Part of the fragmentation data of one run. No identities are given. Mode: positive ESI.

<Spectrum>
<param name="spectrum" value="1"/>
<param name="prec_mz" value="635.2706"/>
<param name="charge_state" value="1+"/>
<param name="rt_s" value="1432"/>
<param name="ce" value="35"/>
<mz>617.219 618.241 589.265 607.228 472.220 590.273 608.263 498.142 454.291</mz>
<relInt>100 23 16 14 8 6 4 4 3</relInt>
</Spectrum>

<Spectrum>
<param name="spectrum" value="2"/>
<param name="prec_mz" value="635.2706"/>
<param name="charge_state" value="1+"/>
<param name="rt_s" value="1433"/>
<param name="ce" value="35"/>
<mz>618.211 590.215 608.179 473.322 472.258 455.273 499.179 607.357 481.233</mz>
<relInt>100 24 20 8 5 4 4 3 3</relInt>
</Spectrum>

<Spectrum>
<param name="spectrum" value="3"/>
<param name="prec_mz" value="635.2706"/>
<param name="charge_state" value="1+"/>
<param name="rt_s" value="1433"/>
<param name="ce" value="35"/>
<mz>619.247 591.289 609.197 618.479 474.271 473.272 608.357 472.223 500.258 590.368</mz>
<relInt>100 22 21 14 7 6 5 4 4 4</relInt>
</Spectrum>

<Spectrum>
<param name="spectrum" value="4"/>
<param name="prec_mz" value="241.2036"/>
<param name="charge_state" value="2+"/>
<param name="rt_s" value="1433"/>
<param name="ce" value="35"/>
<mz>342.296 123.113 343.274 81.065 140.103</mz>
<relInt>100 15 12 3 3</relInt>
</Spectrum>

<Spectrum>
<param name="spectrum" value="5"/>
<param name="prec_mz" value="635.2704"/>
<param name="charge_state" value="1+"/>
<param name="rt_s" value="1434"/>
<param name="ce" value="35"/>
<mz>617.212 618.267 607.209 589.234 472.344 590.254 608.286 498.070 454.111</mz>
<relInt>100 28 19 17 8 6 5 5 4</relInt>
</Spectrum>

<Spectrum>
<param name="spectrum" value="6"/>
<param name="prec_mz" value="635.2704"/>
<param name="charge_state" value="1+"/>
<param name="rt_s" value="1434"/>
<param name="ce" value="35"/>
<mz>618.172 590.338 608.355 473.277 607.545 499.190 472.143 455.269 481.297 471.213</mz>
<relInt>100 24 19 9 5 4 4 4 3 3</relInt>
</Spectrum>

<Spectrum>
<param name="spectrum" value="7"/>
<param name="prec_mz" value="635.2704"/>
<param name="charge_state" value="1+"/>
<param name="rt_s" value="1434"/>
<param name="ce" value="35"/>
<mz>619.261 609.299 591.432 618.506 590.773 608.643 474.284 473.200 500.270 472.193</mz>
<relInt>100 19 18 13 10 9 8 6 5 5</relInt>
</Spectrum>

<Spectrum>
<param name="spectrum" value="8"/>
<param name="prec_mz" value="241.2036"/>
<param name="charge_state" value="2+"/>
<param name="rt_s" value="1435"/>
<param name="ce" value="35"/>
<mz>342.262 123.106 343.317 81.085</mz>
<relInt>100 14 13 4</relInt>
</Spectrum>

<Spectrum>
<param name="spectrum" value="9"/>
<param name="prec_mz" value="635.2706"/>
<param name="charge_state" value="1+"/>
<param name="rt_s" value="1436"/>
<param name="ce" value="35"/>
<mz>617.197 618.245 589.321 607.101 472.208 590.359 608.265 454.244 498.159 470.219</mz>
<relInt>100 27 15 14 9 6 5 4 4 3</relInt>
</Spectrum>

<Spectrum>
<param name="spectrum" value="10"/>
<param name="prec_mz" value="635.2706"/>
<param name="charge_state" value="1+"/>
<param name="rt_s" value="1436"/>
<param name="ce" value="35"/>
<mz>618.199 590.255 608.230 473.217 472.360 499.169 455.230 607.429</mz>
<relInt>100 24 21 8 5 4 4 4</relInt>
</Spectrum>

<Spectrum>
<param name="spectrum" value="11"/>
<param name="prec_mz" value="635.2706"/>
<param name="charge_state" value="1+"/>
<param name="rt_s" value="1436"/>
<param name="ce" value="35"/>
<mz>619.167 591.290 609.217 474.256 608.462 472.184 473.222 500.176 590.427 601.274</mz>
<relInt>100 24 21 8 5 5 4 4 3 3</relInt>
</Spectrum>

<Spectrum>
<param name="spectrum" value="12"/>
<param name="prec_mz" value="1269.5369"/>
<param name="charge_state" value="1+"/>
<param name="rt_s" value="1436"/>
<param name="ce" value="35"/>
<mz>635.200 1250.539 617.226 542.992 1236.479 1251.429 1172.417 454.493 1150.812 1225.636</mz>
<relInt>100 34 23 14 13 12 11 9 8 7</relInt>
</Spectrum>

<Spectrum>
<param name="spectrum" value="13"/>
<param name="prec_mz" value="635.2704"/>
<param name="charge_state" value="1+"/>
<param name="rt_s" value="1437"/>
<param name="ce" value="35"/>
<mz>617.243 618.216 589.229 607.188 472.219 608.203 590.335 498.257 454.215</mz>
<relInt>100 21 17 16 10 7 6 5 4</relInt>
</Spectrum>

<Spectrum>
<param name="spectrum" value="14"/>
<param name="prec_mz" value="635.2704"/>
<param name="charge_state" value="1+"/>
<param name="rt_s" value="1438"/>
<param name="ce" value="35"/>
<mz>618.184 590.250 608.092 473.250 472.298 499.227 455.290 471.190 481.235</mz>
<relInt>100 29 26 8 5 5 5 3 3</relInt>
</Spectrum>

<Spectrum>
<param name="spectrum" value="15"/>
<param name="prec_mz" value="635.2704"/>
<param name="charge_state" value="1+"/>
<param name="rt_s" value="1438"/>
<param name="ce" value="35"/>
<mz>619.192 591.175 609.205 474.270 500.173 473.221 608.508 472.246 456.244 482.239</mz>
<relInt>100 27 23 8 6 6 4 4 4 3</relInt>
</Spectrum>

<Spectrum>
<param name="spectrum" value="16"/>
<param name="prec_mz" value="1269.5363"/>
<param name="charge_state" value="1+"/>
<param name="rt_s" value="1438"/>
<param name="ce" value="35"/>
<mz>1251.460 634.980 975.003 1156.717 722.262 617.124 1071.990 688.968 481.292 842.598</mz>
<relInt>100 47 31 27 17 15 14 14 12 11</relInt>
</Spectrum>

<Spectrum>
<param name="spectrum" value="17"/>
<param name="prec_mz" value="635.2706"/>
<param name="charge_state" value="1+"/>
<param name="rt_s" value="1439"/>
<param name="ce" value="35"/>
<mz>617.157 618.302 589.188 607.197 472.152 590.344 498.158 608.164 454.270 480.192</mz>
<relInt>100 24 20 19 11 7 7 6 5 4</relInt>
</Spectrum>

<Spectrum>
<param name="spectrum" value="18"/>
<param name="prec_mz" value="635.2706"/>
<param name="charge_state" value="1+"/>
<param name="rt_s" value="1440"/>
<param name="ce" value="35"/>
<mz>618.263 608.167 590.262 617.532 473.232 499.257 455.191 589.617 481.277 472.225</mz>
<relInt>100 28 26 12 10 6 6 5 4 4</relInt>
</Spectrum>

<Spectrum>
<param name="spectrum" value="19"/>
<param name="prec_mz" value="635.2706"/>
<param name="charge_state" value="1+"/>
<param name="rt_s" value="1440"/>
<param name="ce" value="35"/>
<mz>619.190 609.238 591.283 618.417 474.191 500.249 608.405 473.229 590.463 472.221</mz>
<relInt>100 26 26 17 9 9 9 6 5 4</relInt>
</Spectrum>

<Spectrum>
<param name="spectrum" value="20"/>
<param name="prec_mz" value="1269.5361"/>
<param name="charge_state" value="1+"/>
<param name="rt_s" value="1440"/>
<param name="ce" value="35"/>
<mz>635.095 1251.309 1104.006 1233.516 617.165 1250.033 497.849 1246.334 1240.551 402.064</mz>
<relInt>100 80 24 21 20 19 17 13 12 11</relInt>
</Spectrum>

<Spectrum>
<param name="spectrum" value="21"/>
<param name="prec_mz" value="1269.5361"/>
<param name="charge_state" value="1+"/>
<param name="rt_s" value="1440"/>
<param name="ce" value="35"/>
<mz>635.197 617.341 589.342 1251.827 1250.812 480.112 636.279</mz>
<relInt>100 22 8 8 6 3 3</relInt>
</Spectrum>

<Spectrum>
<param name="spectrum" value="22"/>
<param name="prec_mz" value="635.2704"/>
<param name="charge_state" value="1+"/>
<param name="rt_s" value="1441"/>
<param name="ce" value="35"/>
<mz>617.177 618.218 589.219 607.124 472.073 498.156 608.243 590.355 454.297 480.238</mz>
<relInt>100 22 18 18 12 9 8 6 5 4</relInt>
</Spectrum>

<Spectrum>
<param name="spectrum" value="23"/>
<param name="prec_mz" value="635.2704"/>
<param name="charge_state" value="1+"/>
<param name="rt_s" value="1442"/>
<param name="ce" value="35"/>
<mz>618.221 590.309 608.303 607.640 473.231 499.182 472.391 589.662 481.204 455.250</mz>
<relInt>100 21 19 8 8 7 7 6 4 4</relInt>
</Spectrum>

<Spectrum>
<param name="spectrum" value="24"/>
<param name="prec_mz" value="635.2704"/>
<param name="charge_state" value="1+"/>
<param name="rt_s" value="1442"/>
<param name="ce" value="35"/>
<mz>619.265 609.216 591.292 618.240 608.122 590.411 474.288 500.258 473.173 456.287</mz>
<relInt>100 25 25 24 13 10 10 10 8 6</relInt>
</Spectrum>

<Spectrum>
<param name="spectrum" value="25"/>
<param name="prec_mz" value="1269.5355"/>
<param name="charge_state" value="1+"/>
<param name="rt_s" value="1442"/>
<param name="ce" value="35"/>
<mz>635.185 1257.049 1251.470 1107.163 589.467 1131.965 452.349 454.394 1114.745 1070.286</mz>
<relInt>100 74 70 21 18 15 14 13 13 12</relInt>
</Spectrum>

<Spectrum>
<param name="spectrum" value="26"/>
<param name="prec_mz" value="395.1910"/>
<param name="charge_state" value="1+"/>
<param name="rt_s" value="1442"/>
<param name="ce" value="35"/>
<mz>376.919 358.951 376.265 213.129 385.901 261.143</mz>
<relInt>100 38 21 13 4 4</relInt>
</Spectrum>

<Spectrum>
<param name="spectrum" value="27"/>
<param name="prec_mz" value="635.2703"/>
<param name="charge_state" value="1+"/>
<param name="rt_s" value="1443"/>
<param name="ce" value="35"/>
<mz>617.203 618.187 607.213 589.221 472.185 498.204 590.328 608.169 454.232 480.196</mz>
<relInt>100 26 21 21 11 8 7 6 5 4</relInt>
</Spectrum>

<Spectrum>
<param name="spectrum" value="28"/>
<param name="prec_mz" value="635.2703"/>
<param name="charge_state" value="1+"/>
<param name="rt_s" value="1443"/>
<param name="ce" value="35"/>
<mz>618.156 608.090 590.270 473.201 499.294 455.357 472.255 481.331 498.288 471.218</mz>
<relInt>100 27 26 10 6 4 4 3 3 3</relInt>
</Spectrum>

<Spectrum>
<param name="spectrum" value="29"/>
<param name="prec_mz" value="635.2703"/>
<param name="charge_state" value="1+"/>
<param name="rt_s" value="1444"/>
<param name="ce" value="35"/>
<mz>619.230 618.448 591.308 609.336 608.469 500.214 474.271 590.429 473.249 456.242</mz>
<relInt>100 34 28 25 13 12 12 11 9 5</relInt>
</Spectrum>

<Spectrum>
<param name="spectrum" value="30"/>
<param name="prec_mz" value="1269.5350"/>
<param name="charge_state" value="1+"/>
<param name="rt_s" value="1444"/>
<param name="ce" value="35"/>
<mz>634.964 1250.023 617.331 1229.383 1251.020 1251.695 1107.336 977.635 589.981 1037.363</mz>
<relInt>100 72 50 44 40 36 28 27 20 20</relInt>
</Spectrum>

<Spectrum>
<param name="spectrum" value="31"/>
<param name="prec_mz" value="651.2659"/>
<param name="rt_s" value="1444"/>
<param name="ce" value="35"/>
<mz>633.122 615.228 472.327 623.228 605.140 514.197 414.250 498.094 454.294</mz>
<relInt>100 15 11 9 7 6 5 4 4</relInt>
</Spectrum>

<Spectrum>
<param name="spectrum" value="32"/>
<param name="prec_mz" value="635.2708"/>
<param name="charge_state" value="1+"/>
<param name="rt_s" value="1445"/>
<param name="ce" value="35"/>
<mz>617.181 618.260 589.262 607.195 472.176 590.250 498.161 608.273 454.298 480.188</mz>
<relInt>100 24 19 19 11 8 7 6 5 4</relInt>
</Spectrum>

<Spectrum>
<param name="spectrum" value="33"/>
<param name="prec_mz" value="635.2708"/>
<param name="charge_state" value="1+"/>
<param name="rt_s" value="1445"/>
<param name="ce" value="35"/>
<mz>618.276 608.251 590.278 473.220 617.346 589.609 499.194 455.329 472.414 471.197</mz>
<relInt>100 27 25 9 7 7 6 6 6 4</relInt>
</Spectrum>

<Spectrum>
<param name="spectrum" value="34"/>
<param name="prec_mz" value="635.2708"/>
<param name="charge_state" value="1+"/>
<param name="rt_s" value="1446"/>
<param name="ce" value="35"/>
<mz>619.196 609.216 591.274 474.333 500.286 473.413 590.535 608.417 472.381 456.285</mz>
<relInt>100 22 19 8 8 6 6 5 4 4</relInt>
</Spectrum>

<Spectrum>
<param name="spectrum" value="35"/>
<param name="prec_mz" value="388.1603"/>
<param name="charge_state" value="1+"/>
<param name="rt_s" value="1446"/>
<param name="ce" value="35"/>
<mz>334.985 231.030 213.167 352.788 249.128 126.985 248.260 317.224 189.163 266.036</mz>
<relInt>100 57 23 23 21 10 9 8 6 5</relInt>
</Spectrum>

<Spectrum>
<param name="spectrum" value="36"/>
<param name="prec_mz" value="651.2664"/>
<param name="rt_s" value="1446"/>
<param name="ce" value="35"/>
<mz>633.162 615.155 472.252 623.235 605.282 414.216 454.283</mz>
<relInt>100 11 11 7 6 5 3</relInt>
</Spectrum>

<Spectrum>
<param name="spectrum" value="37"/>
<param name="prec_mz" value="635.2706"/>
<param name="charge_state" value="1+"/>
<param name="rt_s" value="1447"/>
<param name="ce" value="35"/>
<mz>617.191 618.291 589.260 607.163 472.092 590.406 498.131 608.289 454.220 480.182</mz>
<relInt>100 26 19 18 10 6 5 5 5 3</relInt>
</Spectrum>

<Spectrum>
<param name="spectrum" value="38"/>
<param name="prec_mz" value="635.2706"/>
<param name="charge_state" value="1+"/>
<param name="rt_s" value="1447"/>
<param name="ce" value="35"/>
<mz>618.233 590.276 608.213 473.263 499.263 472.243 455.280 481.271</mz>
<relInt>100 24 21 10 5 4 4 4</relInt>
</Spectrum>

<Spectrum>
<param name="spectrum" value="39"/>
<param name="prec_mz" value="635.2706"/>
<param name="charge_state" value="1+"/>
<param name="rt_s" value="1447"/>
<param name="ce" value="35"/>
<mz>619.197 609.221 591.349 474.238 500.238 590.678 473.245 608.474 414.174 456.296</mz>
<relInt>100 22 20 7 7 6 5 4 4 4</relInt>
</Spectrum>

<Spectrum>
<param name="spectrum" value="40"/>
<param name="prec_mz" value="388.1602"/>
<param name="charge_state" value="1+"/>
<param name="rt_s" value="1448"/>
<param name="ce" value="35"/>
<mz>334.940 230.988 213.112 352.962 249.050 317.068 127.169 189.088 266.078 352.012</mz>
<relInt>100 55 27 21 20 9 8 7 6 4</relInt>
</Spectrum>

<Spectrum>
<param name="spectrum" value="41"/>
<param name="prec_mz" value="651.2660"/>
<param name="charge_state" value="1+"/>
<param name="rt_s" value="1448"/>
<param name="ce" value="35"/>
<mz>633.162 615.250 472.406 623.279 605.195</mz>
<relInt>100 10 7 6 6</relInt>
</Spectrum>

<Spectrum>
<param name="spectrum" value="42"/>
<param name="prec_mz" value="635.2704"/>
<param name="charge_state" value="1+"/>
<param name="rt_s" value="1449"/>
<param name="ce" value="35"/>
<mz>617.252 618.283 589.272 607.164 472.099 590.255 608.302 498.098</mz>
<relInt>100 28 15 14 8 4 4 4</relInt>
</Spectrum>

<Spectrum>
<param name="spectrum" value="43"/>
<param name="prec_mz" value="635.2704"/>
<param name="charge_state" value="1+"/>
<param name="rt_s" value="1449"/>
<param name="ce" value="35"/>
<mz>618.191 590.305 608.361 473.208 607.600 472.328 499.202</mz>
<relInt>100 15 13 6 4 4 3</relInt>
</Spectrum>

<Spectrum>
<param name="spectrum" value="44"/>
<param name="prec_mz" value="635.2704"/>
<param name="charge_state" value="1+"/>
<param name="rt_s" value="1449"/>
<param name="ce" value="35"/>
<mz>619.159 591.189 609.325 474.307 608.621 500.168 473.229</mz>
<relInt>100 19 12 5 4 4 4</relInt>
</Spectrum>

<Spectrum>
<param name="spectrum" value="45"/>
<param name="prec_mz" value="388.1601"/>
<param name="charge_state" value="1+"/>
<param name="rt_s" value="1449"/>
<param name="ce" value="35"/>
<mz>334.996 230.964 213.064 352.978 249.136 127.027 317.230 189.105 266.147 370.160</mz>
<relInt>100 62 26 24 17 10 8 7 4 3</relInt>
</Spectrum>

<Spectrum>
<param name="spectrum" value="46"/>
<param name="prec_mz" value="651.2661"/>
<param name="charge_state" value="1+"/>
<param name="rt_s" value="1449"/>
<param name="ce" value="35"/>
<mz>633.190 615.202 472.339 605.315 623.365 498.180</mz>
<relInt>100 7 4 4 3 3</relInt>
</Spectrum>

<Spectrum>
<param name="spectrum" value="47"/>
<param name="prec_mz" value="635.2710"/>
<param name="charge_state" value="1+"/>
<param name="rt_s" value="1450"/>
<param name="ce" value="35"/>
<mz>617.215 618.238 589.286 607.253 472.203</mz>
<relInt>100 26 9 8 5</relInt>
</Spectrum>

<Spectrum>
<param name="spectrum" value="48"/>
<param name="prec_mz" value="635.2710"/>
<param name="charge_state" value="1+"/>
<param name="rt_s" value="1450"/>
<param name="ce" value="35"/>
<mz>618.203 608.234 590.458 473.225 589.764</mz>
<relInt>100 10 9 4 4</relInt>
</Spectrum>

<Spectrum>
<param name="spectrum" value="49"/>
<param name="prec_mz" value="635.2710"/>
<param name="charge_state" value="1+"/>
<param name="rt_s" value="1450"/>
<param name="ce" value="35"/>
<mz>619.220 591.383 609.321 474.228</mz>
<relInt>100 9 8 3</relInt>
</Spectrum>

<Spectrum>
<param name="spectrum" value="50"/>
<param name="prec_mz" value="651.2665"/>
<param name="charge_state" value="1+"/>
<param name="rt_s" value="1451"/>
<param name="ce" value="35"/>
<mz>633.158 615.281 623.141 472.250 605.156</mz>
<relInt>100 6 4 4 4</relInt>
</Spectrum>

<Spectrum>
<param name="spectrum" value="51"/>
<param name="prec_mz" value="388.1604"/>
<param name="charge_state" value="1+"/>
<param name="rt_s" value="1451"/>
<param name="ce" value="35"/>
<mz>334.996 230.939 213.106 352.788 249.041 317.114 127.047 248.210 189.025 265.994</mz>
<relInt>100 59 25 23 22 12 10 10 7 6</relInt>
</Spectrum>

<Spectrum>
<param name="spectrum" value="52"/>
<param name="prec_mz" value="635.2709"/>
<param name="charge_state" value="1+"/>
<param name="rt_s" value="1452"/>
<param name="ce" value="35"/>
<mz>617.224 618.263 607.151 589.276 472.296</mz>
<relInt>100 28 7 6 3</relInt>
</Spectrum>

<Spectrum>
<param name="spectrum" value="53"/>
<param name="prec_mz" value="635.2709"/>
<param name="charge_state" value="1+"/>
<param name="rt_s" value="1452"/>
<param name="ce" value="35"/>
<mz>618.260 590.252 608.340</mz>
<relInt>100 9 7</relInt>
</Spectrum>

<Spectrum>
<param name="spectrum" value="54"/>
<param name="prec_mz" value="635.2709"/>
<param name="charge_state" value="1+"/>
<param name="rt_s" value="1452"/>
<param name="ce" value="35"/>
<mz>619.119 609.315 591.388</mz>
<relInt>100 7 7</relInt>
</Spectrum>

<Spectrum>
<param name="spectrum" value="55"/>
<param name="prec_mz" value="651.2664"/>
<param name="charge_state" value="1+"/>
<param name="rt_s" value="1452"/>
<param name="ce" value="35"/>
<mz>633.190 615.165 605.207 623.314</mz>
<relInt>100 5 5 5</relInt>
</Spectrum>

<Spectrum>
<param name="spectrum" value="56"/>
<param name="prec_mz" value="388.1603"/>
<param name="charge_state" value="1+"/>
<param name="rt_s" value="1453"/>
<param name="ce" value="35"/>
<mz>335.158 231.002 352.872 213.106 249.008 370.191 316.986 248.274 126.943 266.051</mz>
<relInt>100 74 28 27 26 14 13 12 12 9</relInt>
</Spectrum>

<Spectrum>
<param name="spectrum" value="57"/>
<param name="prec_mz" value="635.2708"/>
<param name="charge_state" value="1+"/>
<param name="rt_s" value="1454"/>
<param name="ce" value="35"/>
<mz>617.281 618.279 607.243 589.225</mz>
<relInt>100 31 7 4</relInt>
</Spectrum>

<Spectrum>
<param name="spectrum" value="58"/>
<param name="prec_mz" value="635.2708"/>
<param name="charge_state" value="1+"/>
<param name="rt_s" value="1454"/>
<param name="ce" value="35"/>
<mz>618.175 608.175 590.447</mz>
<relInt>100 9 7</relInt>
</Spectrum>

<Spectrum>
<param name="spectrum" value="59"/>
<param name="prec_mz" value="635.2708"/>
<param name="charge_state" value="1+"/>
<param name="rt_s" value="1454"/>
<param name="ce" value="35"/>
<mz>619.281 609.169 591.252</mz>
<relInt>100 12 8</relInt>
</Spectrum>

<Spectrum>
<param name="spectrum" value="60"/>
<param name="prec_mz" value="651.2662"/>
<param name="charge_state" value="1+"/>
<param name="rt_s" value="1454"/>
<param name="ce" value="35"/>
<mz>633.141 615.172 623.277 605.210 472.263</mz>
<relInt>100 7 6 6 4</relInt>
</Spectrum>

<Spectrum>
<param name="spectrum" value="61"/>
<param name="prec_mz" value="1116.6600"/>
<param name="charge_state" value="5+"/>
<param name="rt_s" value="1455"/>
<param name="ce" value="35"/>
<mz>1354.265 1370.607 1366.883 1355.086 1082.600 1280.718 1333.378 1329.123 1358.022 1358.888</mz>
<relInt>100 58 55 46 41 33 31 29 28 25</relInt>
</Spectrum>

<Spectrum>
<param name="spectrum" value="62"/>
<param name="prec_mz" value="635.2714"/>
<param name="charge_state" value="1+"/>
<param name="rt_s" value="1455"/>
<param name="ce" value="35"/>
<mz>617.232 618.198 607.284 589.224 608.416 472.150</mz>
<relInt>100 32 17 7 6 4</relInt>
</Spectrum>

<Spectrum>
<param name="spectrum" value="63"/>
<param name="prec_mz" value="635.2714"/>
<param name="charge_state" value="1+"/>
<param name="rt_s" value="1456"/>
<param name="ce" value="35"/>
<mz>618.241 608.184 590.214</mz>
<relInt>100 26 9</relInt>
</Spectrum>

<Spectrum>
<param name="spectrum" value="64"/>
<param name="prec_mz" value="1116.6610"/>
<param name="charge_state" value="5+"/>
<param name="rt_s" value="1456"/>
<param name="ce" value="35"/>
<mz>1354.503 1367.071 1369.964 1370.834 1353.620 1082.677 1329.998 1350.256 1358.790 1332.949</mz>
<relInt>100 33 31 27 26 23 23 22 22 21</relInt>
</Spectrum>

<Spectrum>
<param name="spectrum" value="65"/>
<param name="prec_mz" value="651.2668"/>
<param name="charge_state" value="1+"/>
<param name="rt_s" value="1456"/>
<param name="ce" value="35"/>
<mz>633.127 623.279 615.185 605.200 472.366</mz>
<relInt>100 8 8 6 5</relInt>
</Spectrum>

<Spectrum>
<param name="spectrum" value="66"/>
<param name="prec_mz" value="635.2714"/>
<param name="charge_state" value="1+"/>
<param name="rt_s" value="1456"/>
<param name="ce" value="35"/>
<mz>619.223 609.231 591.226 474.176 414.220 500.237</mz>
<relInt>100 37 10 4 3 3</relInt>
</Spectrum>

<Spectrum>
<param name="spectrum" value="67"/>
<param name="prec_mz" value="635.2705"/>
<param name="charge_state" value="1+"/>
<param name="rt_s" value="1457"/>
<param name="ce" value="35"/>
<mz>617.197 607.276 618.286 608.286 589.359 472.136 590.399</mz>
<relInt>100 40 28 14 10 5 3</relInt>
</Spectrum>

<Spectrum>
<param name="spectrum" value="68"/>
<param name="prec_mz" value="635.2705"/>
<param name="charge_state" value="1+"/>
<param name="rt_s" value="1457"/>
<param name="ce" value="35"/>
<mz>618.187 608.331 590.286 607.353 473.307</mz>
<relInt>100 49 11 5 3</relInt>
</Spectrum>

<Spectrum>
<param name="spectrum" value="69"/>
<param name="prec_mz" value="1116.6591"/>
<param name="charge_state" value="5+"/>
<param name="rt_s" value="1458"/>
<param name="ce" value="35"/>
<mz>1354.197 1329.467 1355.055 1366.433 1280.545 1082.434 1370.913 1358.714 1098.290 1370.184</mz>
<relInt>100 48 43 37 32 31 31 29 26 21</relInt>
</Spectrum>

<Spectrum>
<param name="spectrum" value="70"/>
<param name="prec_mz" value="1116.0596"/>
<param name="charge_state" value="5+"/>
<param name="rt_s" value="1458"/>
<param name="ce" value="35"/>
<mz>1354.184 1369.473 1366.470 1082.344 1280.512 1370.312 1353.325 1349.496 1329.462 1332.224</mz>
<relInt>100 48 40 36 29 28 27 25 23 22</relInt>
</Spectrum>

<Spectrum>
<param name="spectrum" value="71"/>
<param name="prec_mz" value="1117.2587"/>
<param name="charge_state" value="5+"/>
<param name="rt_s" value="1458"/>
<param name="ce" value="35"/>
<mz>1355.014 1370.593 1366.782 1099.106 1083.020 1358.717 1354.215 1330.534 1333.451 1367.678</mz>
<relInt>100 57 43 41 39 35 35 29 27 26</relInt>
</Spectrum>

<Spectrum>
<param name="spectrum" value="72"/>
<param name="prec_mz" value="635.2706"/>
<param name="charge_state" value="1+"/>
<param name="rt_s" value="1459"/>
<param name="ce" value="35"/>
<mz>617.264 607.320 618.267 608.310 589.253 472.125 590.376 498.269</mz>
<relInt>100 61 24 21 11 6 4 4</relInt>
</Spectrum>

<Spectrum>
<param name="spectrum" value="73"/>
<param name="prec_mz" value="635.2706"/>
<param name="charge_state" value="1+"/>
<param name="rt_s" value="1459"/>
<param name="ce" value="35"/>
<mz>618.239 608.322 590.405 607.537 617.512 473.313 472.422 455.260 499.172</mz>
<relInt>100 83 16 15 12 5 4 4 3</relInt>
</Spectrum>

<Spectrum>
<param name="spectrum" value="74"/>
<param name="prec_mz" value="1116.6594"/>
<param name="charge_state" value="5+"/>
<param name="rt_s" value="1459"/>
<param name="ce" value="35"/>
<mz>1354.184 1082.725 1355.148 1370.875 1366.620 1280.781 1370.176 1330.083 1333.356 1367.339</mz>
<relInt>100 35 34 32 30 29 28 27 27 25</relInt>
</Spectrum>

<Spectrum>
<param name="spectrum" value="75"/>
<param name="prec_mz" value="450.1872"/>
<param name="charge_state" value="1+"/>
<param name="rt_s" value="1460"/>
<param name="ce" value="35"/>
<mz>432.153 311.144 303.164 309.043 321.089 182.132 164.129 285.284</mz>
<relInt>100 88 71 28 25 5 5 4</relInt>
</Spectrum>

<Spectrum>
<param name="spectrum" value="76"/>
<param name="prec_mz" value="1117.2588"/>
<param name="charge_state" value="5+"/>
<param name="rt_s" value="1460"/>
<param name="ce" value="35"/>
<mz>1354.814 1366.884 1334.252 1082.820 1083.569 1371.481 1329.875 1333.309 1359.402 1280.936</mz>
<relInt>100 32 31 30 27 27 27 25 24 24</relInt>
</Spectrum>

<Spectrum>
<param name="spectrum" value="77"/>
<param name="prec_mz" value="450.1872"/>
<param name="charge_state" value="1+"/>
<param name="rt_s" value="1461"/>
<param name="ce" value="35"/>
<mz>311.045 432.103 303.164 309.138 320.998 433.152 182.047 312.033 304.199 164.166</mz>
<relInt>100 73 73 31 26 11 5 5 4 4</relInt>
</Spectrum>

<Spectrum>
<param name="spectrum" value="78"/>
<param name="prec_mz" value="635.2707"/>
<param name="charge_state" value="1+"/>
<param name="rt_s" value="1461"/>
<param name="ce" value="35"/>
<mz>617.235 607.305 589.225 472.290 498.178</mz>
<relInt>100 62 14 8 4</relInt>
</Spectrum>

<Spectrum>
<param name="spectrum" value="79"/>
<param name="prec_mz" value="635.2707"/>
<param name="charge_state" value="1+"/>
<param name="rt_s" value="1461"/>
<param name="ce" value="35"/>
<mz>618.183 608.342 590.278 607.456 473.270 472.266 499.146 589.642</mz>
<relInt>100 56 14 11 6 4 4 3</relInt>
</Spectrum>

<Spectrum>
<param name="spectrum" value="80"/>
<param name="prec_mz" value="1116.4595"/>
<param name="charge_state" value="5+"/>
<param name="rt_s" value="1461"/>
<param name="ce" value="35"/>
<mz>1354.265 1366.233 1082.676 1358.549 1098.620 1349.904 1370.792 1369.953 1332.837 1353.391</mz>
<relInt>100 50 41 40 37 35 34 32 31 30</relInt>
</Spectrum>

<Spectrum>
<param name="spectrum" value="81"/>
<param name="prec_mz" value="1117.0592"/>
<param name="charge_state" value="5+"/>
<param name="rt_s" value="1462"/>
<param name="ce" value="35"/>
<mz>1354.286 1355.328 1370.494 1082.638 1366.786 1367.685 1350.522 1083.587 1359.202 1098.555</mz>
<relInt>100 56 45 44 42 33 31 30 28 28</relInt>
</Spectrum>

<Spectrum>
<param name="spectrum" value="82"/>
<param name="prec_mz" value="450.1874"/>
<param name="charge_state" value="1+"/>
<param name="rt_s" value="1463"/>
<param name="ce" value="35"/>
<mz>311.071 432.128 303.085 309.048 321.085 433.232 182.078 164.110 312.167 304.160</mz>
<relInt>100 72 69 31 24 5 5 5 3 3</relInt>
</Spectrum>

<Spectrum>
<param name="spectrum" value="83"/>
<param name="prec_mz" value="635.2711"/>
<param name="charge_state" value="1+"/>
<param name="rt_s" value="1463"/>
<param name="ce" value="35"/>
<mz>617.207 607.263 589.271 472.229 454.278 498.101</mz>
<relInt>100 42 12 9 4 4</relInt>
</Spectrum>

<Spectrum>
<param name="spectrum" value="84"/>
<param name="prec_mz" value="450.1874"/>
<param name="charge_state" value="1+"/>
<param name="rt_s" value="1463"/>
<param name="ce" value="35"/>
<mz>433.193 312.193 304.234 311.193 322.167 310.226 303.177 309.102 321.058</mz>
<relInt>100 46 43 24 19 17 14 9 8</relInt>
</Spectrum>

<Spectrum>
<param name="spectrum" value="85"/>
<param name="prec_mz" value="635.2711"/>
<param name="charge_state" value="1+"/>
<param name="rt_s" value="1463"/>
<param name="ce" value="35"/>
<mz>618.180 608.379 607.730 590.276 473.243 472.249 499.124 455.240</mz>
<relInt>100 29 14 13 7 4 3 3</relInt>
</Spectrum>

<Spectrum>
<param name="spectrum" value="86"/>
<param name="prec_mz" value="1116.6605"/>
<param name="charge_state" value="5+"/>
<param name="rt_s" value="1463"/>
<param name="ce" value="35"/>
<mz>1354.472 1082.821 1353.512 1370.732 1358.103 1366.409 1329.240 1333.738 1332.206 1367.177</mz>
<relInt>100 61 45 41 40 39 38 35 33 32</relInt>
</Spectrum>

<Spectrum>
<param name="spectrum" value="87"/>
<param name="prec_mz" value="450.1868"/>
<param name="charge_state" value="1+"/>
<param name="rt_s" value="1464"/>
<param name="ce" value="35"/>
<mz>311.096 432.102 303.132 309.070 321.093 182.138 433.179 304.193 312.124 164.015</mz>
<relInt>100 73 70 30 20 6 5 4 4 4</relInt>
</Spectrum>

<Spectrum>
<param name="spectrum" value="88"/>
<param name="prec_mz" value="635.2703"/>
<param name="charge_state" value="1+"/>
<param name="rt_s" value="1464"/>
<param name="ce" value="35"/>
<mz>617.266 607.340 589.226 472.186 498.150 454.243</mz>
<relInt>100 28 13 9 4 4</relInt>
</Spectrum>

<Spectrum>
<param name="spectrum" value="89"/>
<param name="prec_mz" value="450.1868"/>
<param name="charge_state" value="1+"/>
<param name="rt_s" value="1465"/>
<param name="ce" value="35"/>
<mz>433.160 304.163 312.123 311.177 303.167 310.099 322.215 309.114 321.332 286.219</mz>
<relInt>100 52 44 31 18 17 15 10 10 3</relInt>
</Spectrum>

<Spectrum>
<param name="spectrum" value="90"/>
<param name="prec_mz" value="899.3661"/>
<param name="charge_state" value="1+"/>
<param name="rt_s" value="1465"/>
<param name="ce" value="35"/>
<mz>881.204 855.643 854.604 837.803 857.104 877.463 631.218 737.227 876.137 863.658</mz>
<relInt>100 19 18 15 13 12 12 11 11 10</relInt>
</Spectrum>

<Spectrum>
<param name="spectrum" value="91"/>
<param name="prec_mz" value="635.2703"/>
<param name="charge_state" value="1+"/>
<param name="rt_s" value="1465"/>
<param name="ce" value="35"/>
<mz>618.186 608.185 590.289 473.297 472.246 455.228 499.147 589.615</mz>
<relInt>100 36 16 8 4 4 3 3</relInt>
</Spectrum>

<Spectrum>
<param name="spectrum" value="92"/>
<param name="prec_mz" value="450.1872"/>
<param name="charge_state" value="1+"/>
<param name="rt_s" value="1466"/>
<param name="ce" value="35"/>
<mz>311.097 303.106 432.117 309.029 321.073 433.206 182.182 164.122 312.119 180.098</mz>
<relInt>100 76 76 31 24 4 4 4 3 3</relInt>
</Spectrum>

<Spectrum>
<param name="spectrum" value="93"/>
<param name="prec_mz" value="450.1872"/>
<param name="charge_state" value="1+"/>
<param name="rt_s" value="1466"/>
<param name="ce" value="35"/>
<mz>433.140 304.158 312.112 311.224 303.160 322.122 310.179 309.160 321.222</mz>
<relInt>100 48 47 26 19 18 18 9 8</relInt>
</Spectrum>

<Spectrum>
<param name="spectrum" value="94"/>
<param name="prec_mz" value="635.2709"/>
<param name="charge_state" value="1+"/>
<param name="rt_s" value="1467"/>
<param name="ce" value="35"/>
<mz>617.194 607.260 589.173 472.257 498.156 454.268 480.302</mz>
<relInt>100 22 14 9 4 4 3</relInt>
</Spectrum>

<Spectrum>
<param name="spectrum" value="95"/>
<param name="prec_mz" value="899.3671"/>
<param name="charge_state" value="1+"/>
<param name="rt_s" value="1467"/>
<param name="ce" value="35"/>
<mz>881.321 880.494 855.380 854.431 736.696 890.055 770.083 780.156 863.406 639.155</mz>
<relInt>100 73 30 28 27 27 15 15 14 13</relInt>
</Spectrum>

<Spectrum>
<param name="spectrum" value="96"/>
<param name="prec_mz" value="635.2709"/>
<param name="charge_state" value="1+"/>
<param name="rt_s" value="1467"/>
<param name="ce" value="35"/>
<mz>618.198 608.276 590.279 473.299 607.392 589.616 499.273</mz>
<relInt>100 26 13 8 4 3 3</relInt>
</Spectrum>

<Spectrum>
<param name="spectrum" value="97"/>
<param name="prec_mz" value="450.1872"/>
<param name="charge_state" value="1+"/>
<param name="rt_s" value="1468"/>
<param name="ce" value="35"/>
<mz>311.079 303.170 432.144 309.057 321.075 433.191 182.124 304.315 312.118 285.167</mz>
<relInt>100 67 66 30 22 7 4 4 4 4</relInt>
</Spectrum>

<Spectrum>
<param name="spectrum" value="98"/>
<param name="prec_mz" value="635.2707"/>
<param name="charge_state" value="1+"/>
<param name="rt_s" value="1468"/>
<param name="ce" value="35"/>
<mz>617.247 607.227 589.270 472.221 454.235 498.162 480.133</mz>
<relInt>100 22 15 12 4 4 4</relInt>
</Spectrum>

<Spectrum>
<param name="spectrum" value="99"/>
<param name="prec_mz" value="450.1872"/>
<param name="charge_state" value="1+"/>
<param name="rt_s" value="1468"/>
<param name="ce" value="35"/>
<mz>433.098 312.168 304.193 311.067 303.331 322.183 310.099 309.086 321.098</mz>
<relInt>100 42 38 23 23 19 18 8 8</relInt>
</Spectrum>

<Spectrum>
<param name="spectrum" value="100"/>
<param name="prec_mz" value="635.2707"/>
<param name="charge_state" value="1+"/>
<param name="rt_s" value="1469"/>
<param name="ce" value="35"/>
<mz>618.162 608.261 590.202 473.279 607.613 472.214 455.296</mz>
<relInt>100 20 16 9 4 4 3</relInt>
</Spectrum>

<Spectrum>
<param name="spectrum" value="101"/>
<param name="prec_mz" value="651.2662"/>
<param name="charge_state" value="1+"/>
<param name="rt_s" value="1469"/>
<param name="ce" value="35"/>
<mz>633.129 514.195 615.190 623.201 605.205 472.202 496.250</mz>
<relInt>100 15 10 8 7 4 4</relInt>
</Spectrum>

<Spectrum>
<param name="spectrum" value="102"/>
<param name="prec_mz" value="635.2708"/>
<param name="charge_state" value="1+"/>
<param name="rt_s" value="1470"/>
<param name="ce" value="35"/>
<mz>617.203 618.264 607.224 472.169 589.267 608.340 454.223 590.256 498.196</mz>
<relInt>100 31 20 13 12 6 5 5 3</relInt>
</Spectrum>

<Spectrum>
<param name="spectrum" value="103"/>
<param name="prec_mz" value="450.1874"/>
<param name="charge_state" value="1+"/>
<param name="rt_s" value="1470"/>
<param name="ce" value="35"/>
<mz>432.124 311.075 303.093 309.068 321.107 182.118 164.118 285.084</mz>
<relInt>100 87 69 30 24 5 4 4</relInt>
</Spectrum>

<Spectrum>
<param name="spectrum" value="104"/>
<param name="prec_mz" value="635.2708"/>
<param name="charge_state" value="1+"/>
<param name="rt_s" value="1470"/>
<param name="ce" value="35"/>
<mz>618.246 608.302 617.560 590.312 473.208 607.670 472.237 455.367 499.226</mz>
<relInt>100 18 15 14 10 7 5 4 3</relInt>
</Spectrum>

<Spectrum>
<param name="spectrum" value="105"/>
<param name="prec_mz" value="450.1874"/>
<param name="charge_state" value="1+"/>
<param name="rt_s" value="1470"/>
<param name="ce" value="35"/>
<mz>433.065 312.123 304.156 311.087 310.069 322.208 303.208 308.993 321.302 286.166</mz>
<relInt>100 54 45 25 20 18 18 7 5 4</relInt>
</Spectrum>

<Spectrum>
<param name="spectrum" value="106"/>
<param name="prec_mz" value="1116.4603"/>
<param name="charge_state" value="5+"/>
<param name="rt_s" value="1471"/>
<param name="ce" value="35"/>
<mz>1353.931 1354.604 1366.229 1082.665 1358.505 1329.793 1369.909 1367.033 1333.596 1332.653</mz>
<relInt>100 80 48 48 47 41 39 38 36 31</relInt>
</Spectrum>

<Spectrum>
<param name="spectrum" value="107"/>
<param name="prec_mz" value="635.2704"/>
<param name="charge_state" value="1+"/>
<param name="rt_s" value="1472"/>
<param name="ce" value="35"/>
<mz>617.260 618.229 607.219 472.150 589.232 608.258 590.380 454.191 498.172 480.236</mz>
<relInt>100 32 17 11 10 5 5 4 3 3</relInt>
</Spectrum>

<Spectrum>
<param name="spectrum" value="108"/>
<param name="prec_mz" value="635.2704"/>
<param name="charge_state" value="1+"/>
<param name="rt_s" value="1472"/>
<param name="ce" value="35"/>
<mz>618.173 608.362 590.212 473.232 607.566 472.198 455.302</mz>
<relInt>100 14 12 7 4 3 3</relInt>
</Spectrum>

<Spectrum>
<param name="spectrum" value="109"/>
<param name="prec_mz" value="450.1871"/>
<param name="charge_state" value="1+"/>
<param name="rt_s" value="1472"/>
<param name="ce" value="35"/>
<mz>432.087 311.092 303.177 309.112 321.063 285.247 164.145 182.075</mz>
<relInt>100 86 74 27 25 5 5 4</relInt>
</Spectrum>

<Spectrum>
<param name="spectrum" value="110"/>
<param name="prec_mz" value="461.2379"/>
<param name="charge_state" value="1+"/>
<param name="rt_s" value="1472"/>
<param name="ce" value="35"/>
<mz>443.208 213.166 195.065 248.989 425.039 314.156 452.238 417.164 231.118 407.049</mz>
<relInt>100 97 29 20 12 9 6 5 5 3</relInt>
</Spectrum>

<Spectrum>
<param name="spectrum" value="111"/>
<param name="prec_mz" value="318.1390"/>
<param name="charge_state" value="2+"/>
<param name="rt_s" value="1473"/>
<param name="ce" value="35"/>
<mz>309.197 304.270 295.246 164.074 472.162 138.161 454.225 444.250</mz>
<relInt>100 47 11 11 7 4 4 4</relInt>
</Spectrum>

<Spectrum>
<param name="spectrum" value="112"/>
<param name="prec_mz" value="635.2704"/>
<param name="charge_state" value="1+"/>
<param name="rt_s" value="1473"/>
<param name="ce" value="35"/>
<mz>617.240 618.238 607.229 472.250 589.255</mz>
<relInt>100 31 9 6 6</relInt>
</Spectrum>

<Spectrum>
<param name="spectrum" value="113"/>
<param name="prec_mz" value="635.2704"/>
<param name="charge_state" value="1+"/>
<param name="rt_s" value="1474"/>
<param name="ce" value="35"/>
<mz>618.212 608.378 590.338 473.326</mz>
<relInt>100 8 7 5</relInt>
</Spectrum>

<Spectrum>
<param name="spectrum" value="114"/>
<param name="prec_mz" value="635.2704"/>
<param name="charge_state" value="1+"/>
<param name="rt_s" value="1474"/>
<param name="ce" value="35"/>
<mz>619.246 618.599 609.190 591.325 474.189</mz>
<relInt>100 11 9 6 3</relInt>
</Spectrum>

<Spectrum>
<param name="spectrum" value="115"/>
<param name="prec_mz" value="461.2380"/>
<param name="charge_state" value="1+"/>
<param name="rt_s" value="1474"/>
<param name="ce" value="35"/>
<mz>442.987 213.069 177.214 195.077 249.097 424.961 314.062 231.049 417.323 452.273</mz>
<relInt>100 79 43 28 14 13 7 6 5 5</relInt>
</Spectrum>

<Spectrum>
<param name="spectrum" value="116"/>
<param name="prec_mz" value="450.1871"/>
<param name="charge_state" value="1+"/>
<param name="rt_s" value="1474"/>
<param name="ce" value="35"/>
<mz>432.129 311.062 303.136 309.129 321.078 285.134 182.104 164.141 414.159</mz>
<relInt>100 77 59 27 22 5 4 4 3</relInt>
</Spectrum>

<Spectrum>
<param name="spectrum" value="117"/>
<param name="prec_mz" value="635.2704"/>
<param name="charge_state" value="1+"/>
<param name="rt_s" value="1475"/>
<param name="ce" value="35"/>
<mz>617.190 618.199 589.257 607.205</mz>
<relInt>100 36 4 4</relInt>
</Spectrum>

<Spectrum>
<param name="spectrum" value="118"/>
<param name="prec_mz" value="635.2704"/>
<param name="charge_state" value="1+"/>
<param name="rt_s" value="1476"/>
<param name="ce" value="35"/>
<mz>618.212 590.241 608.337</mz>
<relInt>100 4 4</relInt>
</Spectrum>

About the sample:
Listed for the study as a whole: Physcomitrium patens, blank sample
MS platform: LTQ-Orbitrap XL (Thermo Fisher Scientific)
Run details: organism: Physcomitrium patens; treatment: 34S treatment; strain: Gransden; tissue: gametophore
Dataset: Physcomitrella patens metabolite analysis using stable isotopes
